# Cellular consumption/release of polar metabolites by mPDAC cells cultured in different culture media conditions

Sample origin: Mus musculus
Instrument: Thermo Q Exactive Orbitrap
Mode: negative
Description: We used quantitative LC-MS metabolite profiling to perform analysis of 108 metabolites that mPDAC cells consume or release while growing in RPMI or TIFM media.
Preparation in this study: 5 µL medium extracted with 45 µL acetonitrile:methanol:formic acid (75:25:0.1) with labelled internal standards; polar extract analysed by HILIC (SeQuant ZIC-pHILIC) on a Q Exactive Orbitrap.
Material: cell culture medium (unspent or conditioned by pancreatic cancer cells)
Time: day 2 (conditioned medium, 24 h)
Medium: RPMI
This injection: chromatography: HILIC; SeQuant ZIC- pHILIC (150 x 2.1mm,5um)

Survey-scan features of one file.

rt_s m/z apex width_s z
942 94.994 1.9e5 7 -
943 638.065 3.3e4 5 -
943 174.948 3.1e4 45 -
943 224.918 1.9e4 25 -
947 172.967 3.5e4 17 -
947 136.045 3.1e4 21 -
947 103.004 2.2e4 36 -
947 242.875 2.1e4 23 -
949 159.521 3.1e4 19 -
950 260.876 4.5e4 16 -
951 865.180 2.1e4 30 -
954 136.044 2.6e4 23 -
954 337.901 2.4e4 27 -
954 474.846 2.1e4 47 -
955 238.894 2.0e5 21 -
955 318.861 4.7e4 15 -
955 553.832 1.9e4 6 -
956 424.030 2.5e4 6 -
958 335.038 2.1e4 10 -
958 159.461 1.9e4 24 -
959 159.519 3.5e4 38 -
959 331.002 2.1e4 27 -
959 429.840 2.0e4 29 -
959 118.010 1.9e4 47 -
960 640.840 2.6e4 27 -
960 211.099 2.0e4 21 -
962 94.973 4.0e4 18 -
962 242.875 2.1e4 10 -
964 94.994 2.0e5 27 -
965 398.828 2.0e4 27 -
965 138.020 1.9e4 28 -
967 115.004 3.7e4 17 -
968 200.953 2.0e4 13 -
968 159.578 1.9e4 17 -
970 865.168 2.3e4 10 -
972 94.994 1.9e5 5 -
972 172.952 4.7e4 26 -
973 638.075 3.3e4 30 -
975 260.931 1.9e4 15 -
979 94.994 2.0e5 11 -
979 154.961 2.5e4 56 -
979 118.010 2.2e4 7 -
981 159.523 3.2e4 6 -
